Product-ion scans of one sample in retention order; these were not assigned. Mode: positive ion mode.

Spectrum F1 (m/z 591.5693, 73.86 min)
127.1276 5
141.1430 7
155.0986 6
165.0686 4
225.1885 19
237.1953 5
253.2338 6
263.2647 19
275.2772 10
281.2024 45
293.3180 20
349.3167 10
351.3040 19
450.3721 7
463.3941 8
477.3572 4
507.1747 4
508.3076 4
517.5161 7
530.5703 6
531.5231 7
533.2802 20
548.2881 4
555.6634 7
573.5176 99
574.4052 100
575.4159 15
582.2493 6

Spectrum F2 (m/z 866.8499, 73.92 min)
565.5359 16
579.4821 19
581.3832 16
590.8043 11
593.6718 9
658.5886 10
674.4879 10
681.6560 10
683.5604 88
684.5480 10
696.5267 10
700.5830 11
737.6975 12
753.2504 29
782.6458 39
783.8247 15
792.5156 9
805.0503 10
805.7719 16
807.3317 100
808.3447 29
809.2383 21
822.5377 10
826.9038 9
836.9163 8
839.1637 19
848.9877 95
850.0120 24

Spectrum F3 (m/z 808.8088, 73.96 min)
183.9874 34
339.3431 7
340.2504 12
353.3130 9
354.4042 8
367.3995 30
368.4164 23
381.3034 6
382.3767 12
395.3156 44
396.3589 37
410.4153 13
423.4148 93
424.4064 100
437.4705 15
438.4222 8
451.4051 41
452.4648 66
479.5768 53
480.5702 47
493.6510 11
494.5298 8
507.5564 12
508.6623 10
629.7246 15
750.6298 18
751.5636 10
792.8005 9

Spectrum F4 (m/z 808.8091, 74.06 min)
184.1136 33
214.1962 3
285.0827 3
311.1860 3
353.2272 4
367.4165 8
397.3536 6
423.4371 93
437.7945 8
451.4933 100
452.2916 3
465.4936 5
479.4624 45
493.5894 31
507.3748 54
523.8721 4
535.6667 29
616.4310 20
628.8599 3
728.8627 6
738.8409 3
746.9893 3
749.5232 15
765.5250 4
782.7737 16
790.8292 12
791.7727 14
792.4327 10

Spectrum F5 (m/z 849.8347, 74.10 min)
309.2505 40
395.4136 53
424.4804 46
425.3022 30
429.3832 49
459.5408 31
484.9615 27
526.2385 41
537.7564 51
576.6849 34
583.8460 46
590.7127 62
597.3468 21
636.3512 38
643.7501 23
687.4220 37
719.6499 20
727.1359 28
763.8464 33
766.8387 61
774.8425 23
790.5613 59
791.5765 28
822.8818 53
824.9783 26
826.9897 21
831.3958 79
832.5446 100

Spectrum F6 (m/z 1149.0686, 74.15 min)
287.8367 19
370.4232 24
423.4207 17
441.9402 16
465.7211 31
493.7442 48
507.6046 14
544.2892 21
645.6824 37
694.0305 100
763.9762 16
768.4452 24
791.6062 26
820.8896 33
859.5984 26
951.8660 34
1086.7119 17
1089.2461 45
1090.7709 33
1092.1254 14
1101.2620 14
1101.8710 45
1102.4712 59
1107.1383 26
1108.4362 19
1130.8264 90
1131.4518 73
1132.3688 57

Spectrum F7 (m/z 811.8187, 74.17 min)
183.9581 100
185.0550 18
390.3586 3
424.2820 2
480.9165 2
524.9027 3
527.0364 3
537.5822 2
538.6298 3
627.7506 2
628.5953 5
631.0073 17
631.7529 35
648.7356 2
649.6844 23
670.4631 3
671.7152 4
734.4576 2
750.4675 3
751.9711 18
752.6573 39
755.9696 3
767.7334 2
769.4402 4
779.5037 2
783.3917 2
793.8646 16
794.6537 7

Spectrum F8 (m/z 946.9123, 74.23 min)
290.1934 20
437.3715 10
530.0353 12
544.2916 14
591.6407 15
619.6185 100
634.8313 10
672.6262 16
686.5873 22
697.8190 16
702.6029 17
729.8284 15
761.7157 27
784.7251 24
786.9337 18
813.8395 21
831.6616 20
833.9370 16
860.8507 12
887.6016 20
905.0278 12
910.3192 38
913.2858 16
915.4755 13
928.9761 42
929.9006 38
930.7140 42
937.8705 18

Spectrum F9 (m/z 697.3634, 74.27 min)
178.0984 10
179.0121 7
193.1134 7
308.1075 10
311.3575 100
311.9793 13
323.3418 26
340.0458 9
409.3574 9
412.2771 7
419.2827 18
495.2195 5
546.2568 10
566.7459 8
573.5508 30
577.5903 8
591.5121 22
599.5090 62
608.3781 19
609.9322 9
636.9878 17
638.3987 16
661.8081 29
668.7420 5
670.4556 28
678.8373 45
680.0204 51

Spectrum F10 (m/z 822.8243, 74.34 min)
326.3647 13
339.3684 10
353.3508 61
354.4160 57
367.4159 16
368.3333 22
381.4697 75
382.3622 42
395.4069 17
396.4591 17
409.4952 41
423.4344 26
424.4809 36
437.5157 31
438.5101 38
451.4304 47
452.4051 56
466.5003 39
479.5635 63
480.5323 100
493.5969 24
494.5244 47
507.6073 68
508.5653 87
521.6813 15
522.6090 18
536.6597 30
806.4646 11

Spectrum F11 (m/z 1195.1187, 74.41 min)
302.6991 7
307.2725 42
465.4821 34
625.3699 15
737.8654 38
763.8191 30
767.9061 11
849.9718 15
890.1442 77
893.8979 13
920.1053 13
942.4238 19
1013.8700 15
1060.2651 13
1095.6631 43
1098.0908 12
1108.0686 23
1116.6040 19
1135.2340 18
1147.3214 16
1149.2438 15
1152.2568 6
1155.4269 21
1159.5632 22
1162.3447 13
1176.2563 16
1177.4082 28
1178.3142 100

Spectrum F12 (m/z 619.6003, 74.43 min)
131.1116 7
141.1767 18
169.1828 24
183.1696 22
211.2000 26
225.2154 8
249.2518 11
253.2039 57
264.2331 14
289.2451 12
293.2747 16
309.3257 84
349.3083 23
351.3550 47
393.3914 10
407.3334 8
425.0932 72
452.3428 15
499.7824 9
536.1563 10
560.7627 11
571.5188 10
584.3724 9
587.5220 9
591.6933 11
601.5334 100
602.6611 8
606.0984 10

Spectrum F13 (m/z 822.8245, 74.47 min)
297.1978 13
337.3740 14
339.2929 11
353.3701 58
409.3472 26
416.3268 13
423.4289 16
437.4791 28
479.5327 31
493.5662 27
507.5982 85
521.7156 9
535.6923 100
537.8994 15
539.2682 10
549.4115 23
608.7133 14
624.4724 15
635.0707 8
650.5419 33
681.6190 27
691.5454 19
738.5649 11
760.7069 27
768.7216 10
798.1437 17
804.7349 22
805.6467 19

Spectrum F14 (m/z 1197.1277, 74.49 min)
354.1940 7
428.4388 7
450.6822 8
483.2616 9
552.5138 10
621.6812 11
634.8021 11
756.8771 7
782.9569 11
841.6390 12
848.2867 7
875.7975 12
876.6713 13
898.4692 9
923.5399 7
940.9858 9
943.7306 13
954.9402 13
999.1212 10
1041.0308 9
1097.2246 8
1099.1610 8
1147.0303 7
1148.0642 7
1154.1234 7
1161.2770 18
1179.2738 39
1180.1420 100

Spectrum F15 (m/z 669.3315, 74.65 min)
218.1811 17
241.2641 6
282.3283 8
283.2704 40
295.3069 41
311.2678 100
335.2498 8
379.1558 16
395.2137 14
412.1249 50
413.2361 22
458.3980 20
486.4644 12
521.0030 7
540.4698 15
553.3193 7
570.5861 11
593.0845 9
606.2153 25
609.3088 8
623.6416 6
625.4618 6
626.9635 11
636.8904 12
640.0610 15
650.7161 87
651.6339 12
652.4252 57

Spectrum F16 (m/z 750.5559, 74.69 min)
184.0828 10
185.0688 4
199.2051 4
361.2668 19
364.3518 45
365.2606 34
366.3264 6
385.3943 5
386.2845 6
387.2628 23
390.2617 88
392.1841 8
457.3590 9
493.4285 6
563.0590 5
609.6343 100
651.7556 7
690.5591 5
693.0221 7
707.6879 26
715.5583 5
719.2902 4
720.3333 7
723.6326 7
724.9456 6
731.7208 8
732.5474 74
733.5270 8

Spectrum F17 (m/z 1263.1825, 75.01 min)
271.1674 3
295.1982 3
299.3275 3
327.2971 3
341.3371 3
342.3212 4
379.3679 3
441.4870 3
476.4548 3
478.4385 3
531.5580 3
544.5217 3
600.3557 3
619.4364 4
681.8326 3
754.9451 4
803.6692 3
960.9912 4
1029.0199 3
1055.2273 3
1077.1887 3
1091.0497 6
1123.1007 4
1165.0371 4
1177.2990 4
1246.1915 13
1247.1985 100
1248.2682 3

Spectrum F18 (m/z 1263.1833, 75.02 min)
316.8191 6
407.4847 6
415.3531 43
465.4377 25
629.7715 15
645.7170 15
736.0861 8
840.3229 20
887.3655 28
932.9895 7
953.9062 4
1096.0970 17
1202.3197 40
1203.2175 80
1204.5428 43
1205.3546 100
1206.5028 13
1216.5706 42
1218.1757 4
1232.2021 7
1233.8304 15
1235.3834 23
1245.5597 24
1246.2957 31
1256.7394 6

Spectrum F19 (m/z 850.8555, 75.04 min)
353.2978 37
381.3062 37
396.8473 13
424.4020 12
451.5504 25
479.7259 38
493.4485 22
494.5551 23
507.5422 53
508.6677 100
528.9432 14
535.5419 33
536.5807 67
550.6084 14
551.6772 17
552.5239 14
577.8284 41
578.6663 69
633.6396 12
711.7911 11
729.6960 13
749.5833 12
778.1257 13
791.3850 21
794.4939 18
826.4551 12
833.8358 67
834.7397 28

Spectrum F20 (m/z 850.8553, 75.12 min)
299.2766 7
353.3273 40
381.4361 23
395.7209 10
409.4879 14
451.5404 13
465.5570 25
493.6819 32
500.8300 10
507.5602 100
521.6611 17
535.6357 51
549.7490 15
551.6517 37
565.5201 8
575.4538 6
577.6169 58
687.2365 6
727.5453 10
737.7437 8
791.5637 13
792.8224 12
793.4818 13
815.0024 7
816.6377 7
823.8522 12
832.7856 24
833.7476 33

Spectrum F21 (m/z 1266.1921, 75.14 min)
272.2430 11
369.3218 10
374.3113 8
485.3929 8
493.3748 8
497.5251 11
569.2847 11
574.4548 9
713.7357 11
752.7645 9
775.6268 10
776.4800 9
777.8191 8
781.8789 9
898.8296 11
933.9626 7
988.1857 8
1041.9435 10
1059.9265 10
1133.3674 8
1152.2778 7
1153.0007 13
1181.3112 8
1205.9452 11
1213.3237 8
1224.3387 13
1247.4865 10
1248.9225 100

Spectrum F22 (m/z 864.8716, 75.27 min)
339.3646 4
393.9586 5
395.4077 29
410.2181 4
423.4485 19
451.4361 22
479.5641 60
493.5537 17
507.4799 77
508.2052 12
518.3706 6
521.6093 15
535.5612 29
563.5655 6
606.6987 5
633.7766 4
723.7130 4
777.6984 14
782.6425 4
804.5950 13
806.0261 4
806.7759 7
823.0583 4
828.6771 4
832.0258 4
846.7378 16
847.7140 22
864.8778 100

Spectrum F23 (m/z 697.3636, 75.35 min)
280.1595 7
283.2137 6
311.3313 77
312.3743 6
328.3054 7
329.0304 6
339.7664 25
340.3753 21
343.1598 11
417.4491 5
451.3217 7
519.2534 7
523.3155 9
548.5001 7
569.4171 6
573.5576 12
577.6521 17
599.4147 100
616.3119 7
620.4011 7
637.6712 9
639.3873 8
641.4444 29
652.5733 9
653.6448 6
678.6730 31
679.5109 89
680.3940 75

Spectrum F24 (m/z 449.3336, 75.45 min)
85.0397 8
99.1269 7
141.0646 17
142.0859 33
179.0702 6
224.0656 7
277.0483 8
278.9223 6
289.2517 25
290.0701 28
291.1782 32
291.9403 12
295.0973 12
297.2954 6
308.1771 20
309.3076 15
311.2137 8
323.2612 10
361.0087 6
389.2498 21
391.3018 22
403.3817 6
405.3619 7
407.2682 7
413.2616 8
431.4078 100
432.4191 12
433.2032 8

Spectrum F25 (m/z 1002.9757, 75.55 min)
331.0438 7
332.1272 10
351.0923 5
426.0681 21
453.1982 16
548.2826 9
619.7688 17
633.8594 9
647.6612 9
661.8020 6
675.6879 41
687.8683 6
719.9631 9
774.6353 8
814.6000 5
825.3956 8
845.9613 6
903.3740 6
914.0931 9
915.4713 6
917.8752 9
932.2209 7
941.9750 6
943.8286 7
944.5385 7
968.0679 10
984.8379 63
985.9578 100

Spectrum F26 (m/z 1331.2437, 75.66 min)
365.4114 3
395.2951 5
396.3765 3
408.4059 3
476.8647 3
477.5295 3
503.4350 3
523.5979 3
531.5092 4
546.0849 3
627.7421 4
655.7353 4
737.0039 3
749.7719 3
750.8038 3
754.6078 3
755.9335 3
756.8590 3
818.1035 3
824.9843 3
947.2758 2
1023.0143 3
1088.7837 3
1159.1488 4
1272.6030 3
1314.0865 5
1315.2615 100
1316.1788 6

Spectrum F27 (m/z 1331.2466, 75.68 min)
340.1802 26
449.3804 69
477.3024 20
483.8180 12
507.8864 20
533.6973 36
602.9388 10
610.2558 59
625.3750 37
788.4629 21
975.8641 14
982.8676 37
1103.2675 14
1217.2247 11
1243.5262 22
1273.5396 76
1290.1749 82
1291.5405 12
1307.4078 33
1314.3903 100
1328.2910 12

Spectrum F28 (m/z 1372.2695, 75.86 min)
327.3738 9
554.8051 4
619.8696 5
645.0876 6
821.7369 4
976.7378 7
1004.7114 15
1054.5326 5
1075.5610 4
1080.8483 6
1092.9740 5
1102.8344 16
1164.0997 16
1205.4286 14
1280.8080 20
1284.3901 3
1301.4779 6
1306.3896 21
1313.5582 30
1320.3169 26
1325.3169 23
1326.5385 24
1338.4031 20
1343.3300 9
1350.7638 18
1355.2759 100
1356.4230 25
1357.8940 26

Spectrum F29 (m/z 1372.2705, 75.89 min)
514.0866 9
620.7074 26
659.4270 6
746.0920 7
768.2736 10
841.1196 10
883.2871 18
943.7153 6
964.8190 12
987.6444 53
1004.6522 14
1043.5402 33
1099.3892 34
1127.1516 31
1198.0740 9
1219.5652 7
1227.2640 13
1289.9915 13
1298.5220 21
1300.3180 28
1310.3755 15
1313.9973 36
1318.4489 61
1321.5059 32
1340.7026 22
1341.4946 8
1345.7550 17
1353.7168 100

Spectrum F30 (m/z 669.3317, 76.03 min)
277.2186 7
295.3056 58
311.3051 30
312.2586 18
313.3081 2
340.0022 18
370.2203 2
385.4519 4
389.2424 3
399.3755 2
403.2835 4
481.5135 3
483.4365 3
495.3852 4
511.3038 4
525.2455 3
531.5223 3
557.3017 4
570.6622 2
571.6473 7
593.2635 3
611.6288 2
626.3547 3
639.7299 3
642.6185 2
650.7560 12
652.1923 100
660.8228 3

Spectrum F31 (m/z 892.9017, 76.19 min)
381.3511 22
395.4439 19
410.4468 12
423.4207 37
451.4942 12
479.5125 25
507.5945 92
535.6735 74
549.6086 17
563.7224 36
619.4758 13
623.8546 23
727.8809 14
794.7319 16
808.3361 40
810.4440 30
815.0886 16
832.8676 21
833.5387 65
834.6326 25
850.4935 23
860.6750 18
874.6718 41
875.6782 49
876.7200 27
879.6636 15
882.9298 18
892.8993 100

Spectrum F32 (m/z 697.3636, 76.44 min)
305.3020 15
309.2295 5
311.2987 34
312.3503 7
313.2923 4
323.2546 100
339.9533 21
413.3645 3
437.4754 3
441.5150 3
449.2398 2
473.4711 4
493.1175 4
513.2479 3
529.5923 4
534.8987 5
573.5855 14
577.5520 3
580.5408 3
599.5059 84
641.4991 5
652.6783 2
653.9182 3
675.6517 4
678.6140 26
679.8654 47
680.5031 53
681.3625 3

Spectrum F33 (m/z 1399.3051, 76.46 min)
293.2561 15
296.9905 5
545.5332 29
687.7185 16
811.3956 10
871.0400 11
1074.4677 18
1082.3088 19
1084.5167 8
1113.2126 8
1135.8217 10
1146.9751 17
1176.8600 9
1220.4290 29
1226.2791 58
1287.1532 26
1300.3198 40
1308.6604 16
1324.7030 28
1334.6239 18
1335.6996 6
1337.9928 12
1340.8071 25
1342.5682 17
1381.6130 53
1382.6217 100

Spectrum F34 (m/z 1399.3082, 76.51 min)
397.4255 3
435.5358 3
452.4225 3
470.5375 3
501.3877 3
559.5209 4
590.5125 3
600.5338 4
613.7701 4
680.6429 4
683.6487 3
782.7632 3
804.7900 3
817.7610 4
851.8026 5
952.9202 3
1010.0559 3
1037.0936 4
1097.3688 3
1124.0389 3
1166.2549 3
1192.3728 3
1234.2717 5
1301.1927 4
1302.1447 7
1383.3645 21
1384.3359 100
1385.2521 5

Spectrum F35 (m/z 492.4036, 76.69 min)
270.2505 3
289.1391 3
362.2987 4
370.1902 3
413.2574 2
416.1017 2
420.1740 3
432.3534 10
434.3287 7
435.2256 2
447.2755 100
456.1293 8
457.3876 4
473.8384 4
474.5764 23
475.4338 15
476.2746 4

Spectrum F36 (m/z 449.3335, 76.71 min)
99.0626 10
123.0228 5
141.1804 19
142.1772 16
247.1718 4
253.0858 4
265.1113 4
279.1766 6
289.9712 56
291.0804 56
309.2803 18
319.2814 5
361.9364 4
375.2787 5
386.1042 4
389.2380 14
390.1906 10
391.3725 16
393.1772 8
395.2184 7
403.4184 8
405.2845 5
407.0406 10
413.2287 11
431.3486 100
432.4441 20
433.2031 18
441.0302 6

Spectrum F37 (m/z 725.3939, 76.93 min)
333.3295 15
337.4044 4
339.9722 4
351.3364 42
361.2355 10
362.3784 8
364.2282 63
365.1533 48
365.7888 6
535.4536 6
582.4342 4
600.6570 7
605.6457 10
623.0989 4
626.5797 8
627.5606 100
637.7941 7
649.5315 7
651.3179 4
665.4095 5
666.4181 7
675.3995 6
681.6338 38
682.5426 22
696.8396 6
706.6837 18
707.5793 29
708.3826 22

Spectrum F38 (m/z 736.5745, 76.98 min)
183.9802 100
185.0486 19
186.0074 5
718.5620 7
719.5089 5

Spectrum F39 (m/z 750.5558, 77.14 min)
184.0868 5
269.2184 3
361.3286 25
364.2390 38
365.2861 25
366.3719 12
385.2881 8
386.3276 12
387.2649 18
390.3422 92
392.3190 3
412.2997 3
494.1234 3
587.5032 2
609.6456 100
627.5905 3
650.7864 2
652.6187 6
653.6057 2
690.4935 4
707.5688 23
732.6372 41
733.6699 9

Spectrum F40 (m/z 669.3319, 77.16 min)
283.3010 76
284.2885 10
295.2902 55
309.1927 8
311.2783 100
313.3483 22
335.0384 12
340.0679 17
355.9668 8
363.2337 11
365.3922 8
371.2766 6
505.4569 10
515.4282 7
523.7258 7
550.2190 11
551.1565 26
571.4684 11
602.5018 18
607.6868 9
609.4769 15
610.3911 17
611.2843 12
625.6317 18
650.6726 16
651.5936 55
652.3932 80
660.5589 11

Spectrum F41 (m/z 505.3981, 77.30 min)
241.1317 5
263.2963 6
283.0265 9
293.1837 7
331.2690 5
341.1734 9
357.3622 9
371.2164 5
375.3978 16
403.3462 6
417.3947 13
427.4124 5
429.3398 6
431.4630 9
445.2689 39
447.3041 16
448.3892 6
459.2886 7
462.4186 7
469.4514 7
470.2239 7
471.2868 8
473.4229 6
478.3935 5
487.4821 100
488.3186 23
489.0474 6
496.6534 12

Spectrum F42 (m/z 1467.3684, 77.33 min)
355.3690 8
396.3632 7
476.4761 7
580.5819 9
597.5559 9
599.7705 21
603.5453 10
611.6348 8
688.9673 16
695.8094 7
752.2578 8
818.9717 8
819.7527 9
876.6388 7
893.0228 7
893.8365 9
966.3209 7
986.1095 9
1041.1515 24
1213.2003 7
1281.3114 7
1295.4635 15
1321.7050 7
1341.3909 8
1379.9619 13
1412.2605 7
1450.6925 8
1451.4423 100

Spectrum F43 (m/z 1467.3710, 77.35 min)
489.8358 26
610.2292 9
666.2214 40
805.9261 8
837.7892 10
847.9043 8
878.6703 43
884.0513 13
925.4738 11
1164.5784 37
1299.5881 13
1333.4835 12
1351.7500 47
1367.0406 49
1404.4319 79
1410.4744 79
1411.6052 28
1414.6249 100
1415.7610 50
1420.4159 30
1421.7656 34
1424.6741 32
1426.6759 75
1433.0936 27
1450.5060 45
1452.3700 10

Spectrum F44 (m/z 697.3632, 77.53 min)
237.1635 6
303.1951 5
305.2942 8
311.2904 60
312.3321 7
323.3195 67
340.1386 12
363.2513 7
411.4016 4
421.1974 7
434.2593 4
441.3126 4
479.4532 8
481.5294 5
567.5128 7
573.4518 33
575.5444 6
577.6024 7
598.5848 4
599.5145 100
600.2177 8
608.5144 7
615.2891 6
623.1121 9
637.3807 20
678.8468 18
680.1253 36
687.9105 5

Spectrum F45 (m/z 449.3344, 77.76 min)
107.1307 57
109.1001 67
149.0232 100
150.0270 76
152.1761 53
210.0616 54
300.9156 53
444.4818 56

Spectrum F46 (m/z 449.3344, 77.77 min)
141.0907 19
205.1057 4
249.3030 7
275.2171 5
277.0493 4
289.1718 16
290.2297 15
291.1658 24
303.1594 6
309.2877 14
351.3743 4
360.0069 7
361.2977 10
367.2557 5
369.2494 5
375.4348 6
389.2619 12
390.2329 8
391.2645 11
399.4335 5
402.3179 5
403.3698 6
405.3187 5
413.4471 7
414.3286 9
431.4481 100
432.3142 24
433.3835 8

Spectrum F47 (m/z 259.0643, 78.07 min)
90.1243 15
119.1007 9
129.0612 4
130.9801 4
139.0197 4
141.1243 18
147.0369 4
156.9978 22
159.0854 9
161.1411 19
162.1384 4
175.1635 4
177.1692 6
185.2216 4
189.2130 9
193.1378 6
199.1304 42
212.0472 14
213.1373 53
216.1442 5
217.0212 53
224.0549 5
227.1774 33
231.2392 60
241.2271 100
242.1225 39

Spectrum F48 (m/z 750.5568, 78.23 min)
184.1168 5
185.1431 3
361.2537 16
364.3033 40
365.3078 28
366.3660 15
385.4334 4
386.3332 20
387.3282 20
390.3380 77
412.1501 6
441.3023 7
470.4416 3
517.4432 4
609.5734 100
611.4479 6
627.6816 4
650.8010 4
652.6703 16
665.3643 5
690.7323 5
706.5980 8
707.5255 44
708.6345 9
714.5419 3
720.9099 3
732.2805 32
732.8965 4

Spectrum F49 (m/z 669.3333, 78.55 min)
283.2236 100
285.2713 16
311.2852 90
312.3727 35
313.3798 17
327.3496 38
339.9778 20
353.4240 15
378.3289 17
413.2767 20
425.3917 15
439.4298 18
481.5454 18
495.5398 20
534.7759 15
549.2683 15
550.7896 27
567.0375 30
571.4228 69
584.2327 18
608.7365 31
609.3939 31
611.0472 48
633.7911 62
650.7390 52
651.6972 96
652.3672 42
654.1276 20

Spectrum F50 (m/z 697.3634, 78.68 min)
311.2823 18
312.2265 5
323.3666 26
340.0774 4
341.2161 4
449.1648 3
505.5222 2
509.2905 3
549.2684 4
551.6476 4
565.3434 2
573.5100 8
577.5856 13
589.6569 2
599.5002 100
610.0274 6
612.0562 4
637.2983 10
678.9000 8
679.6207 22
680.4128 19
687.9703 3

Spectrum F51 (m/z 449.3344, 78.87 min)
123.1172 88
149.0239 89
150.0267 100
250.2033 54
264.1711 49
274.8189 51
285.1091 58
290.2770 73
304.9346 60
324.0594 59
375.3019 64
429.4423 73
447.7148 67

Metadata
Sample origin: Mus musculus
MS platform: LTQ Orbitrap Velos
This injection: material: brain cortex; method: LC-MS/MS lipidomics, positive mode, C18 150 mm; extract: MPLEx chloroform/methanol, lipid phase; strain: C57BL/6J; time: 2 days; treatment: West Nile virus E218A mutant
Project: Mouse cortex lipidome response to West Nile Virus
